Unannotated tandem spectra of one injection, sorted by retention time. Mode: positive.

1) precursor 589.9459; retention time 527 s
Large [>20%]: 255.2316,171.1376,117.0907,227.2037,199.1702,175.1356,115.1102,173.1533,587.4125,233.1739,348.2610
Medium [5-20%]: 366.2708,101.0946,588.4154,349.2532,87.0462,256.2337,174.1507,311.2921,572.4694,144.1057,407.2976,116.1146,367.2756,291.2069,172.1477,176.1050,124.0069

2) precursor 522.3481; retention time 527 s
Large [>20%]: 522.3413,227.2021
Medium [5-20%]: 519.4062,471.3080,389.2041,478.8219,367.1637,183.1772,190.9010,292.2695,509.4391,228.2107,283.1280,99.1190,242.2865,284.2689,300.2256,283.2610,520.5419,221.1452,502.4656,257.2097,359.2917,409.1457,507.4154,508.4360,107.0714,293.2828

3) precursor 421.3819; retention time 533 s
Large [>20%]: 421.3855
Medium [5-20%]: 217.1974,119.0833,109.1044,189.1654,149.1334,120.0860,127.1515,95.0883,203.1783,123.1191,93.0724,231.0924,233.2315,328.3060,244.1950,202.1484,139.1475,242.1931,351.3012,371.3675,163.1451,227.2056,147.1157,213.1609,339.2011,145.1022,269.2470

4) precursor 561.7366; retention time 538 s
Large [>20%]: 559.4706,282.2813,310.3095
Medium [5-20%]: 299.3069,281.2974,559.3871,124.0900,327.3377,287.2281,309.3236,283.2720,147.1170,186.1208,403.3558,319.2639,209.0529,117.0940,447.3456
Small [<5%]: 137.1247,149.1323,279.2332,83.0867,157.0947,248.1634,524.4590,127.1488,417.3764,475.3814

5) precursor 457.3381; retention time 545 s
Large [>20%]: 455.2557,455.3337,275.1581,175.1108,413.2805,126.1351,247.2427,300.2922,132.1025,119.0738,454.4208,83.0886,453.4280,398.3295,373.0361,410.4277,411.2822,454.3432

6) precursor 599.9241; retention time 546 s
Large [>20%]: 227.2016,255.2325,599.9232,228.2026,256.2375
Medium [5-20%]: 175.1336,597.4391,281.2571,279.2391,299.2597,107.0860,81.0333,597.3561,597.9429,121.1022,257.2245,164.9844,301.2081,131.1011,215.1401,597.5179,93.0735,202.1364,401.2279,88.0921,357.7719,433.9773,104.0806

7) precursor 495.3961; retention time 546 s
Large [>20%]: 98.9841,435.3577
Medium [5-20%]: 267.1739,457.3378,116.9944,453.3293
Small [<5%]: 85.1008,268.1679,80.9720,480.4699,436.3687,267.1375,187.0311,134.8660,458.3312,481.4835,89.0595,283.7010,236.2398,255.2361,329.1703,434.7966,475.4323,478.3912,155.0074,117.0897,228.2322,313.1744

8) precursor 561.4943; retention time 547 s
Large [>20%]: 282.2785,310.3104,561.4938,559.3871,327.3392
Medium [5-20%]: 309.3283,227.1991,559.4738,124.0864,175.1355,125.0833,123.1194,97.1024,283.2785,420.3942,135.1213,281.2946,78.0483,391.3540
Small [<5%]: 153.1290,311.3178,77.0573,293.2481,151.1472,449.3613,542.4664,305.2550,85.0654

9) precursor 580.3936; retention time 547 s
Large [>20%]: 580.3875,255.2338,227.2001,577.9157
Medium [5-20%]: 578.4911,577.5042,256.2350,177.1141,229.2049,559.4631,564.5287,578.4131,179.1823,561.4808,99.0847,331.7382,283.2542,546.5349,337.7380,543.4688,144.1424,166.1710,169.1269
Small [<5%]: 211.2029,299.3015,445.8535,158.0939,149.0835

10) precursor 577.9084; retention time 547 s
Large [>20%]: 227.2027,255.2330
Medium [5-20%]: 575.3727,117.0923,561.5038,97.0992,575.8958,574.9090,283.2605,296.2400,233.1668,175.1290,175.0990,575.4754,87.0464,559.4834,218.7990,576.3268,179.1443,154.1315,505.8634,385.3694,541.4618,389.2580,280.2659,429.2808,86.1081,225.1933

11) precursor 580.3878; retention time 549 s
Large [>20%]: 580.3893,227.2004,255.2315
Medium [5-20%]: 283.2634,577.9083,578.4047,578.4921,228.2068,117.0920
Small [<5%]: 125.0961,559.4780,480.4429,181.1250,389.7489,284.2650,310.3152,210.1651,81.0312,302.2123,247.8313,505.3412,211.2044,80.9028,85.1026,487.3233,311.2979,235.1656,189.1637

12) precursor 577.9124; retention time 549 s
Large [>20%]: 227.2019,255.2318,117.0919,577.9080,575.3757,175.1333
Medium [5-20%]: 283.2743,135.1035,273.1847,575.4393,186.1291,99.0802,215.1428,279.2045,505.3517,559.4583,228.2029,244.1617,535.4058,256.2327,159.0966,445.2809,291.2274,137.1102,221.1986,331.2133,574.8704,575.2510

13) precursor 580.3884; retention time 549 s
Large [>20%]: 580.3883
Medium [5-20%]: 227.2018,577.9110,255.2339,578.4131,283.2599,578.4928,117.0941,273.1853,281.2509
Small [<5%]: 561.4807,186.1215,175.1337,228.2057,559.4598,569.3948,199.1738,367.2352,133.0841,282.2825,233.1922,563.4973,546.5410,337.2249,565.4209,101.0797,562.5122,310.3141

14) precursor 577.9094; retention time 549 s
Large [>20%]: 227.2028,117.0906,577.9147,255.2334,175.1345,176.1408,186.1254
Medium [5-20%]: 575.3865,233.1771,199.1681,215.1461,311.2945,228.2070,575.4288,283.2652,204.1561,140.1155,282.2818,91.0569,447.3027,533.4623,235.1703,123.1210,313.2877,256.2425,279.2319,535.5149,197.1193

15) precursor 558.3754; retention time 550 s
Large [>20%]: 558.3777,124.0867,227.1982,255.2337
Medium [5-20%]: 556.3807,542.4932,87.0448,556.5312,555.4255,555.5273,117.0924,537.5121,256.2335,543.4788,228.2050,250.1746,262.2520,457.3094,97.0893,555.8945,203.1291
Small [<5%]: 193.1913,445.3763,265.2749,556.8264,178.1680,183.1707,289.2094

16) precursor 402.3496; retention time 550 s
Large [>20%]: 402.3495,137.0583,177.0925
Medium [5-20%]: 136.0530,191.1080,125.0641,192.1139,164.0779,190.9075,262.1930,400.2806,144.0841,163.1272,178.0973,152.0815
Small [<5%]: 355.2008,94.0657,162.0653,384.3495,151.0701,145.0522

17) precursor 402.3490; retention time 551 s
Large [>20%]: 402.3488,137.0595
Medium [5-20%]: 136.0532,138.0674,177.0909,191.1088,150.0643,114.1339
Small [<5%]: 109.0631,219.1335,163.0755,137.0378,223.2008,360.2743,192.1131,164.0824,124.0502,334.1364,245.0877,400.3211,107.0850,149.0641,149.0943,400.2628,115.0777,276.2093

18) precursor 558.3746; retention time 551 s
Large [>20%]: 558.3763,124.0867
Medium [5-20%]: 255.2278,227.1993,556.5225,293.2525,555.9015,125.0900,209.1553,515.3239,263.2485,98.9851,117.0923,268.2715,456.8084,538.5261,298.1736,556.3856,227.1460,405.3611,265.2666,496.4653,95.0890,135.1194,185.1772,211.2122,156.0975,87.0400

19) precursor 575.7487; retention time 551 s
Large [>20%]: 117.0907,175.1345,227.2022,367.3607,233.1756,186.1234,573.3600,573.8868,176.1337
Medium [5-20%]: 561.4855,215.1426,302.7126,539.4484,545.3785,331.7390,572.5103,81.0319,573.4076,185.1200,255.2339,171.1361,149.0883,244.1192,221.1541,270.7150,572.3452,260.1826,313.2168

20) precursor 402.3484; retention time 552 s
Large [>20%]: 402.3521,137.0596,177.0911
Medium [5-20%]: 178.0976,99.1105,163.0802,150.0673
Small [<5%]: 312.0650,400.3594,110.0708,331.2655,109.0670,101.0944,121.0607,138.0659,139.0728,162.0709,373.2653,308.2154,163.1132,304.7041,311.2964,386.3540,136.0506,161.0621,119.0828,400.3140,331.2136

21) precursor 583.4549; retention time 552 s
Large [>20%]: 583.4562,581.4404
Medium [5-20%]: 580.3893,233.1778,580.8877,283.2706,117.0926
Small [<5%]: 302.2020,581.3469,175.1319,186.1330,215.1404,465.4769,371.2397,81.0322,146.1162,316.3289,563.5036,554.8694,562.4711,580.8408,580.4641,311.2995,445.2797,468.8521,158.1113,316.7026,425.9618

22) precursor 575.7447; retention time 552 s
Large [>20%]: 227.2013,117.0898,175.1321,233.1763,367.3549,244.1660
Medium [5-20%]: 87.0425,99.0797,81.0336,311.2997,118.0944,186.1282,204.1535,273.1828,176.1365,447.2983,572.5268,108.0884,371.2387,291.2178,259.8511,255.2362,324.2888,349.2642,561.4819,264.2350,115.0740,292.2150

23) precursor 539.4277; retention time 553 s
Large [>20%]: 539.4258,282.2791,524.5018
Medium [5-20%]: 536.3693,522.4937,252.2674,506.4909,270.2768,525.5082,240.2800,312.2911,537.8621,283.2773,537.5379,536.6030,255.2297,523.5109,536.8752
Small [<5%]: 256.2636,149.1345,284.2869,95.0896,537.3709,525.4566,85.1027,211.0922,142.0291,285.3092

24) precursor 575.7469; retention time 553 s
Large [>20%]: 227.2009
Medium [5-20%]: 228.2039,117.0913,367.3604,175.1320,233.1723
Small [<5%]: 215.1459,573.3608,186.1282,244.1645,81.0327,99.0787,371.2446,255.2343,204.1552,291.2197,229.2067,273.1858,407.3315,87.0447,199.1697,572.4096,165.1664,561.4786,202.0658,228.7670,573.5312,315.2102

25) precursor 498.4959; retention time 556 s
Large [>20%]: 98.9836,480.4785,270.2832
Medium [5-20%]: 457.3420,435.3655,481.4743,267.1728,238.2543,87.0449,256.2610,116.9897,242.2499,496.8354,436.3651,437.3592,288.2853,138.0101,496.4073,458.3312
Small [<5%]: 155.0126,253.2739,203.1276,223.1160,495.4007,153.0087,176.1364,496.5858,271.2818

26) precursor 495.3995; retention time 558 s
Large [>20%]: 98.9841
Medium [5-20%]: 267.1750,435.3569,436.3673,116.9954,236.2393,268.1719,457.3568,457.3282
Small [<5%]: 87.0411,187.0381,451.5098,493.2183,437.3550,99.9924,480.4764,100.9890,492.3309,99.1212,493.5042,267.1091,256.2686,493.2575,240.2697,169.1944,179.0675,244.7859,245.2169

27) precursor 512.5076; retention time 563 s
Large [>20%]: 512.5027,494.5000,495.4986,492.4828,270.2824,242.2498,252.2697
Medium [5-20%]: 240.2674,253.2804,476.4895,288.2890,493.4834,509.5429,236.2366,264.2688,271.2919,266.2865,510.5519,225.2461,462.4766,267.1838,256.2609,451.4657,475.4915,89.0571,296.2816,509.3603,509.9957

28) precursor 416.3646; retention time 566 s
Large [>20%]: 416.3650,151.0751
Medium [5-20%]: 191.1072,150.0680,205.1239,177.0909
Small [<5%]: 165.0909,163.0752,152.0770,149.0974,206.1282,164.0809,407.3623,414.2973,192.1128,176.0825,97.0931,247.1744,135.0824,166.0933,261.1841,163.1125,192.0877,346.2886,123.0857,135.0497,203.0984,399.6580

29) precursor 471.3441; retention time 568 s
Large [>20%]: 104.9965,115.0710,469.7103,411.3222,155.1082,426.3474,155.0109,423.3332,429.9556,137.1342,428.4042,469.3796,427.2660

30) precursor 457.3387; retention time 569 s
Large [>20%]: 457.3401
Medium [5-20%]: 393.0300,442.3047,81.0682,289.1450,455.3484,241.1156,271.2436,290.1609
Small [<5%]: 389.2423

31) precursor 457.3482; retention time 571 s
Large [>20%]: 457.3419
Medium [5-20%]: 207.2128,411.2752,156.0094,309.1782,123.1179,133.0664,171.0123,223.0912,289.1499,311.2963,344.1035,210.0316,455.3497
Small [<5%]: 370.3193,454.4521,436.3126,216.7940

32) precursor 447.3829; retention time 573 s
Large [>20%]: 447.3864,445.2391,165.0908,429.3691
Medium [5-20%]: 135.0854,245.1584,399.2379,97.1040,236.2856,430.3681,255.2305,445.3586,445.4227,163.0819,192.1093,111.1155,149.0974,219.1077,361.2789,445.4001,177.0919,189.1179,223.0452,302.2235,341.2094,181.0858,333.9683,139.0773

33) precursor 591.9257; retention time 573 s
Large [>20%]: 590.3547,591.9203,255.2316,227.1993,283.2620,589.3549,589.4071,153.1295,348.2788,311.2884,233.2370,171.0944,574.5228,133.0840,175.1368,367.7316,279.6884,186.1195,313.2595,460.8193,109.1042,228.2017,256.9795,268.0874,433.2808,123.1158,367.2611,487.3298

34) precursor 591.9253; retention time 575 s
Large [>20%]: 227.2008,555.4313,228.2021,283.2672,80.9456,591.9322,310.3036,323.7071,284.2641,311.2937,515.3111,590.3613,572.4736,237.1444,98.9836,275.1176,281.3054,410.4052,135.1009,571.5176,588.8770,227.1745,280.2680,329.2392,329.7358,331.1871,575.4821,231.1552

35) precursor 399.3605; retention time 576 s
Large [>20%]: 399.3656
Medium [5-20%]: 97.0661,215.1800,109.0655,147.1155,354.4347,215.1175,174.1340,201.1650,151.0733,132.1031,235.1935,111.1158,146.1050,122.1035,275.2811,226.1818
Small [<5%]: 123.0812,163.1089,269.2237,397.2516,249.2056,267.2377,353.2270,98.0714,299.1652,197.1335,199.0770

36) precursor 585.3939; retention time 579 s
Large [>20%]: 524.5056,585.3954,566.5117,227.2010,252.2636,567.5206,525.4988,283.2665,255.2316
Medium [5-20%]: 253.2816,357.2763,166.8730,184.0152,371.7445,526.5118,272.2610,507.3847,102.0564,542.5148,568.5140,149.1327,153.1686,193.0172,273.2739,378.3792,301.2892,566.5746,254.2423

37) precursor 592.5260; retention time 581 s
Large [>20%]: 592.5238
Medium [5-20%]: 590.3620,255.2324,590.4490,310.3107
Small [<5%]: 283.2603,589.3498,463.8773,590.4137,589.2977,301.1830,137.1325,309.2905,590.4982,220.9947,300.8835,256.2342,576.5161,149.1335,345.2488,222.1904,257.2450,590.5431,133.0853,177.1161,267.1679,198.9878,303.2897

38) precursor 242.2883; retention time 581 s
Large [>20%]: 242.2846
Medium [5-20%]: 127.0765,76.0291,85.1019
Small [<5%]: 114.1347,113.1317,120.9440

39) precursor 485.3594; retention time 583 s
Large [>20%]: 485.3558,483.3685
Medium [5-20%]: 230.0155,133.0862,248.0279,482.2805,87.0419,119.0077,417.6922,227.2024,443.1712,482.4009,118.9835,458.5356,437.3376

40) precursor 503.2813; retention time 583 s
Large [>20%]: 503.2866,457.2758
Medium [5-20%]: 501.3422,500.4485,458.2717,500.5347,399.2280,443.3069,81.0659,155.1113,347.1411,483.4902
Small [<5%]: 339.2812,412.2778

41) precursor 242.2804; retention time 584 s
Large [>20%]: 242.2836
Medium [5-20%]: 201.1651,233.9001

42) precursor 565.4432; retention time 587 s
Large [>20%]: 565.4426
Medium [5-20%]: 282.2823,562.3322,310.3139,326.2755,283.2787,550.5214
Small [<5%]: 546.5219,552.5411,563.3194,516.3397,553.5565,344.2828,298.3157,563.3801,300.2927,89.0648,335.3235,251.2281,296.2970,281.2967,311.3105,563.4156,156.0997,284.2852,255.2297,132.1022,145.1031

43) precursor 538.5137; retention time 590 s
Large [>20%]: 264.2693,520.5098,282.2785,536.5724,265.2706
Medium [5-20%]: 521.5123,536.5344,87.0423,299.3008,101.0689,300.2620,177.1277,256.2531,310.3130,535.9440,238.0697,289.1648,489.8008,247.2415,535.3147,279.2958,282.2021,479.3355,257.2648,293.0252,174.0411,278.2740,518.4925

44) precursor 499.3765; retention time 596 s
Large [>20%]: 499.3754,87.0436
Medium [5-20%]: 411.3171,137.1348,138.0141,412.3323,399.3980,399.2281,426.3639,133.0247,134.1098,439.3470,425.3312
Small [<5%]: 289.1498,497.3322,98.9857

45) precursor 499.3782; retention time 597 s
Large [>20%]: 499.3730
Medium [5-20%]: 171.0167,104.9928,411.3063,457.3438,87.0425,228.2408,119.0090,150.1229,459.3403,178.9917,118.9800,497.4852,482.2843,133.0236,311.2872,465.2444,399.2344,260.1012,484.3630,478.5040,497.3399,285.1122,173.0942,417.1960

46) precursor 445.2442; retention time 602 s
Large [>20%]: 445.2436,399.2374
Medium [5-20%]: 443.3062,442.2350,438.0060,177.0201,307.1601,341.1966,378.7469,427.3567,400.2449,175.1404,443.2112,369.2814
Small [<5%]: 295.1632,404.9797,442.4462,429.3467,442.2857

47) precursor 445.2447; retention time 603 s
Large [>20%]: 445.2419,443.2981
Medium [5-20%]: 399.2289,271.1469,187.0380,387.1693,277.0167,236.1436,417.2534,377.8687,274.9146,353.2326,443.2565,341.1931,207.0288,443.1998,328.1237,442.3266,233.1050

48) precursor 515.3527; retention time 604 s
Large [>20%]: 515.3569
Medium [5-20%]: 479.5173,472.9684,379.7817,181.0356,423.9304,231.7866,115.9655
Small [<5%]: 447.9149,433.1611,512.5115,513.3488,134.0853,355.3255,479.3334,214.1607,513.4872

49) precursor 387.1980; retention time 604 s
Large [>20%]: 387.1990,385.2552
Medium [5-20%]: 342.1941,385.2924,371.2211,362.2559,141.0903,341.1915,151.1376,371.1754
Small [<5%]: 300.0651

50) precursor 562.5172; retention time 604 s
Large [>20%]: 562.5140,559.3816,546.5206,560.3789,264.2711
Medium [5-20%]: 560.5143,479.2351,529.5085,560.3246,282.2833,547.3657,558.9036,559.5018,560.4646,548.5441,267.1876,389.2542,559.8907,210.1975,521.3891,500.5244,388.4713,559.9214,560.1685,280.2681,528.5260
Small [<5%]: 528.4620,547.5390

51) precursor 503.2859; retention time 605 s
Large [>20%]: 503.2870,501.3336,457.2709
Medium [5-20%]: 420.3843,233.1451,500.4570,403.2273,312.2990,406.9790,438.0057,149.1268,458.2762,483.8092,399.2207
Small [<5%]: 323.2342

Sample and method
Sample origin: Homo sapiens
Mass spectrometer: maXis impact HD
Study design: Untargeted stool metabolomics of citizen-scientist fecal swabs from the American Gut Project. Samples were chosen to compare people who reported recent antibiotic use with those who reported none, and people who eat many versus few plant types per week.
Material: stool (fecal swab)
Method: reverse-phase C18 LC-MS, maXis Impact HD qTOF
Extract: 90% ethanol-water
Dataset: American Gut Phase 1 - Metabolomics
Tags: human, stool, fecal, metabolome
Repository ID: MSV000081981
